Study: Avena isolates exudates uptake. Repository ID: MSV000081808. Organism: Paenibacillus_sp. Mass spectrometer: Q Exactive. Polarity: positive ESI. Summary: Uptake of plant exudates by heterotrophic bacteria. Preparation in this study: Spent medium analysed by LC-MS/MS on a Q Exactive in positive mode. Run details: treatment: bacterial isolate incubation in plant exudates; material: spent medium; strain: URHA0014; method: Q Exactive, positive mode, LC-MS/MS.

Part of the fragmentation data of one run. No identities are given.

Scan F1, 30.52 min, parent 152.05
58.066 (22), 59.074 (26), 90.002 (1), 126.969 (1), 152.048 (100)

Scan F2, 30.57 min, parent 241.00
106.968 (2), 185.184 (3), 213.993 (22), 223.978 (12), 232.003 (13), 232.119 (3), 241.004 (100)

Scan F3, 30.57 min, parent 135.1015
54.150 (54), 73.066 (100), 76.058 (55), 92.046 (53), 104.183 (56), 121.415 (63)

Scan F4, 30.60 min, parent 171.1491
55.055 (4), 72.045 (48), 83.086 (10), 89.072 (86), 171.149 (100)

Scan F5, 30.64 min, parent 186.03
60.965 (4), 83.086 (6), 88.022 (67), 121.008 (4), 139.018 (4), 163.019 (100), 179.161 (5), 181.029 (75)

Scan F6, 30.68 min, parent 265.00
196.969 (2), 223.977 (32), 241.988 (100), 256.003 (24), 265.004 (69)

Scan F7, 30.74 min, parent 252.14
67.091 (6), 76.997 (6), 81.935 (6), 98.985 (100), 104.108 (67), 180.075 (7), 223.978 (9), 241.987 (34)

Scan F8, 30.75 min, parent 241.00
81.970 (15), 213.993 (100), 223.977 (60), 227.824 (16), 232.004 (93)

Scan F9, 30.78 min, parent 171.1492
72.045 (51), 83.086 (11), 89.072 (98), 171.150 (100)

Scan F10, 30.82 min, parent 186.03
83.087 (6), 88.022 (61), 121.008 (6), 128.954 (5), 163.019 (100), 181.029 (80)

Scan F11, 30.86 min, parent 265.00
67.983 (2), 223.977 (36), 241.988 (100), 242.012 (3), 256.004 (23)

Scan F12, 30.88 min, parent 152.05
58.066 (20), 59.074 (24), 59.922 (1), 108.134 (1), 152.048 (100)

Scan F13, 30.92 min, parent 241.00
105.143 (13), 213.993 (100), 223.977 (15), 232.004 (100)

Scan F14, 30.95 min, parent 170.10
50.208 (4), 50.413 (3), 51.109 (4), 55.507 (4), 57.532 (4), 72.045 (47), 89.072 (100), 102.520 (5), 103.567 (5), 170.097 (81)

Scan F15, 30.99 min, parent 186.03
83.086 (5), 87.861 (4), 88.022 (57), 128.954 (4), 130.938 (6), 131.028 (3), 132.855 (4), 163.019 (100), 164.021 (4), 181.029 (79)

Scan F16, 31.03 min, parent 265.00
122.989 (2), 176.970 (3), 223.977 (37), 241.988 (100), 256.003 (25), 265.004 (90)

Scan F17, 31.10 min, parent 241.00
50.965 (13), 64.058 (14), 136.933 (14), 213.993 (100), 223.978 (68), 232.004 (87)

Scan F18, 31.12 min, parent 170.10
72.045 (48), 78.878 (5), 83.087 (7), 89.072 (100), 170.097 (93)

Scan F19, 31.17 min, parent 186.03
52.988 (2), 53.898 (3), 83.087 (6), 88.022 (48), 92.070 (3), 125.165 (3), 163.019 (100), 181.029 (69)

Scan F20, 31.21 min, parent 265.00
137.976 (3), 220.265 (2), 223.977 (30), 241.988 (100), 256.004 (26)

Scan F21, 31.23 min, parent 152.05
58.066 (29), 59.074 (27), 78.041 (2), 123.984 (2), 152.048 (100)

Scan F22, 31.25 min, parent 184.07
73.099 (6), 86.097 (41), 125.001 (24), 184.073 (100)

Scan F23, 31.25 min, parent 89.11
70.066 (65), 71.069 (4), 72.045 (56), 72.082 (100)

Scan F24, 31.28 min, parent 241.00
213.993 (20), 223.978 (6), 232.003 (18), 241.004 (100)

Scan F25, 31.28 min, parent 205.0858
57.071 (16), 116.054 (15), 146.982 (4), 149.024 (100)

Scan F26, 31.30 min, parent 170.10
72.045 (51), 83.086 (5), 89.072 (100), 128.954 (5), 170.097 (88)

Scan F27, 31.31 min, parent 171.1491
72.045 (51), 83.086 (10), 89.072 (93), 171.150 (100)

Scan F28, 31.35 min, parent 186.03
88.022 (56), 121.008 (5), 128.954 (6), 139.019 (4), 163.018 (100), 181.029 (76)

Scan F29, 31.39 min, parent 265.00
66.986 (2), 74.988 (3), 172.214 (3), 213.808 (3), 223.977 (35), 241.965 (3), 241.988 (100), 256.004 (24), 265.004 (91)

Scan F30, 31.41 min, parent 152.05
58.066 (21), 59.074 (29), 72.115 (1), 76.450 (1), 77.573 (2), 84.330 (1), 119.547 (2), 152.048 (100)

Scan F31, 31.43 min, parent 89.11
70.066 (68), 71.069 (6), 72.045 (65), 72.082 (100)

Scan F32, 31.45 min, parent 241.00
132.035 (20), 197.907 (17), 212.830 (20), 213.993 (100), 218.994 (17), 223.978 (27), 232.003 (93)

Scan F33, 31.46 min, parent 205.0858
57.071 (15), 72.971 (3), 116.053 (13), 149.024 (100)

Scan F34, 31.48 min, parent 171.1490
64.906 (2), 72.045 (52), 83.086 (9), 89.072 (100), 171.150 (98)

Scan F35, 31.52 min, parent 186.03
83.087 (4), 88.022 (49), 117.022 (4), 128.954 (4), 163.018 (100), 164.021 (4), 181.029 (81)

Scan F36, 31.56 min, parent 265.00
54.946 (2), 223.977 (34), 241.988 (100), 249.769 (3), 256.003 (32), 265.004 (80)

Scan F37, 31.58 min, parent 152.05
53.209 (1), 58.066 (23), 59.074 (28), 61.667 (2), 71.564 (2), 86.704 (1), 87.587 (1), 104.264 (2), 152.048 (100)

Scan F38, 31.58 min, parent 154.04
58.066 (95), 59.074 (100), 81.071 (19)

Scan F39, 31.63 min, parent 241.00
213.993 (100), 223.977 (37), 225.183 (18), 232.004 (86)

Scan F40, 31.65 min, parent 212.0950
51.477 (2), 55.587 (2), 63.867 (2), 64.377 (2), 64.429 (2), 88.077 (11), 90.092 (10), 106.442 (2), 107.305 (3), 146.613 (2), 158.788 (2), 198.360 (2), 208.740 (2), 212.095 (100)

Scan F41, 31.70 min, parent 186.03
88.022 (48), 139.019 (5), 163.018 (100), 181.029 (62)

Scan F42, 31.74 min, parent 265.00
94.973 (2), 103.905 (2), 205.906 (3), 223.977 (31), 241.988 (100), 256.003 (24), 265.004 (76)

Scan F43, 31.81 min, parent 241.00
76.111 (18), 79.003 (18), 213.993 (100), 223.977 (43), 225.286 (21), 232.004 (97)

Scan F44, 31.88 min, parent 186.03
79.945 (3), 88.022 (48), 96.891 (3), 121.008 (4), 144.051 (3), 163.019 (100), 168.003 (4), 181.029 (77)

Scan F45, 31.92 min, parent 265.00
196.968 (3), 223.977 (33), 231.147 (3), 241.988 (100), 256.005 (22)

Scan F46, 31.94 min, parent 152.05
58.066 (23), 59.074 (28), 82.040 (1), 152.048 (100)

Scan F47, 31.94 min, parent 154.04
58.066 (59), 59.074 (100), 61.991 (15), 68.020 (13), 95.913 (15), 104.124 (15)

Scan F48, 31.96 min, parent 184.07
71.373 (5), 86.097 (34), 125.000 (15), 184.074 (100)

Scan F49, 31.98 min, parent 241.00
185.838 (23), 213.993 (100), 223.977 (70), 232.003 (75)

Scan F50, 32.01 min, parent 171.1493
72.045 (41), 83.086 (9), 89.072 (81), 108.958 (2), 171.150 (100)

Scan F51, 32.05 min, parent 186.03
83.086 (3), 88.022 (48), 121.008 (3), 139.019 (3), 163.019 (100), 170.200 (3), 181.029 (60)

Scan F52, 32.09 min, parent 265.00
69.959 (2), 166.088 (3), 173.010 (3), 212.843 (4), 223.978 (28), 241.988 (100), 243.936 (3), 256.003 (31)

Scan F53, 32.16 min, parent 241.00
73.089 (4), 177.965 (5), 213.993 (28), 223.977 (9), 232.004 (11), 241.004 (100)

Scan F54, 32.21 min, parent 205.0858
57.071 (14), 105.128 (4), 116.053 (18), 149.024 (100)

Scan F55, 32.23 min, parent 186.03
54.941 (3), 83.086 (7), 88.022 (43), 121.008 (4), 163.018 (100), 181.029 (76)

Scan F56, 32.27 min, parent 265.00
132.923 (4), 196.967 (4), 218.850 (3), 223.977 (47), 241.988 (100), 256.005 (23)

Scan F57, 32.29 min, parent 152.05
58.066 (27), 59.074 (31), 114.145 (1), 123.146 (1), 152.048 (100)

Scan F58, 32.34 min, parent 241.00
127.025 (17), 213.993 (100), 232.003 (83)

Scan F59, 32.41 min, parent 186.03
88.022 (53), 128.954 (5), 138.057 (3), 163.019 (100), 181.029 (79)

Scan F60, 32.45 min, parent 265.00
223.977 (40), 236.832 (4), 241.988 (100), 256.004 (27), 265.004 (70)

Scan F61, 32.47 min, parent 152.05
58.066 (23), 59.074 (30), 93.071 (1), 152.048 (100)

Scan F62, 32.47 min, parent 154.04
53.017 (17), 58.066 (86), 59.074 (100), 76.055 (18), 147.929 (20)

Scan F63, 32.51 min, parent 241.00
101.968 (15), 105.876 (16), 116.846 (17), 213.993 (100), 223.978 (25), 232.003 (71)

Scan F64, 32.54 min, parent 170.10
55.084 (4), 72.045 (52), 83.086 (10), 89.072 (100), 170.097 (93)

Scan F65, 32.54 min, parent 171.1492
72.045 (49), 83.086 (11), 89.072 (97), 154.121 (2), 171.150 (100)

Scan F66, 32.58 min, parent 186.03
72.056 (3), 83.086 (7), 88.022 (51), 105.955 (4), 128.954 (4), 163.019 (100), 181.029 (85)

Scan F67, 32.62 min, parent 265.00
113.049 (4), 223.978 (31), 241.988 (100), 256.004 (26), 257.051 (3)

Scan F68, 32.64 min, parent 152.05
58.066 (19), 59.074 (28), 77.997 (1), 90.929 (2), 132.163 (1), 140.978 (2), 152.048 (100)

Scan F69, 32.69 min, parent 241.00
58.972 (5), 72.078 (6), 158.153 (5), 213.993 (25), 232.004 (23), 241.004 (100)

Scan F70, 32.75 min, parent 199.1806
69.071 (21), 74.097 (100), 83.086 (3), 95.061 (3), 100.076 (40), 102.964 (3), 111.117 (20), 175.986 (17), 199.181 (38)

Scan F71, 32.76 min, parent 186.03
83.086 (6), 88.022 (56), 118.032 (4), 121.008 (4), 125.968 (3), 128.843 (3), 128.954 (3), 163.019 (100), 181.029 (84)

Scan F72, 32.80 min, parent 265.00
61.934 (3), 223.978 (39), 241.988 (100), 256.003 (26)

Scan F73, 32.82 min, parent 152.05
58.066 (26), 59.074 (29), 69.971 (2), 132.851 (2), 152.048 (100)

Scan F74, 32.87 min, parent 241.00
69.966 (5), 101.036 (5), 112.112 (6), 134.998 (5), 213.993 (30), 223.978 (23), 232.004 (14), 241.004 (100)

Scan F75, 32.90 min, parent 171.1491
55.055 (3), 72.045 (49), 83.086 (11), 89.072 (91), 171.150 (100)

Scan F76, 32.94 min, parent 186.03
88.022 (45), 90.878 (2), 121.008 (3), 130.938 (4), 142.069 (4), 163.019 (100), 181.029 (68)

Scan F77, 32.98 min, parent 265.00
189.162 (4), 223.978 (33), 240.926 (5), 241.988 (100), 256.004 (20)

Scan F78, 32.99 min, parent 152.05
58.066 (22), 59.074 (31), 103.102 (2), 128.923 (1), 152.048 (100)

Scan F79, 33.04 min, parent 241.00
82.869 (6), 92.127 (6), 121.128 (5), 125.935 (6), 148.845 (6), 175.830 (6), 213.993 (30), 232.003 (14), 241.004 (100)

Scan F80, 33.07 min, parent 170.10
53.912 (4), 69.979 (4), 72.045 (42), 89.072 (92), 170.097 (100)

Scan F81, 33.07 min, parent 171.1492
72.045 (49), 83.087 (10), 89.072 (100), 164.857 (3), 171.150 (97)

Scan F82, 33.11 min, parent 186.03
83.086 (4), 88.022 (38), 130.937 (4), 139.019 (4), 163.019 (100), 181.029 (78)

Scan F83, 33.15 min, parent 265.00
115.894 (6), 148.862 (5), 223.977 (50), 228.771 (7), 241.988 (100), 256.003 (31)

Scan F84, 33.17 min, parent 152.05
58.066 (24), 59.074 (33), 109.066 (1), 120.060 (1), 152.048 (100)

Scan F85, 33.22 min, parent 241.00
62.931 (39), 101.935 (49), 209.932 (48), 212.844 (55), 213.994 (99), 223.977 (100), 232.004 (59)

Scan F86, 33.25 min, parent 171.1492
72.045 (48), 83.086 (9), 89.072 (85), 171.150 (100)

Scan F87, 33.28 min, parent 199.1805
60.082 (3), 69.071 (21), 74.097 (100), 95.061 (4), 100.076 (27), 111.117 (22), 157.976 (4), 175.986 (4), 199.182 (29)

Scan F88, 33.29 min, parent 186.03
59.968 (3), 83.086 (6), 88.022 (41), 163.018 (100), 164.021 (3), 172.094 (3), 181.029 (75)

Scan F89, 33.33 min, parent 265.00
62.903 (5), 95.873 (6), 196.968 (7), 212.830 (6), 223.977 (33), 241.988 (100), 256.005 (22), 265.004 (97)

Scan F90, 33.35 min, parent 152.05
51.013 (1), 58.066 (20), 59.074 (27), 152.048 (100)

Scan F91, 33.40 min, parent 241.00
50.078 (5), 59.920 (5), 84.923 (6), 135.829 (6), 213.992 (23), 223.977 (9), 232.004 (26), 241.004 (100)
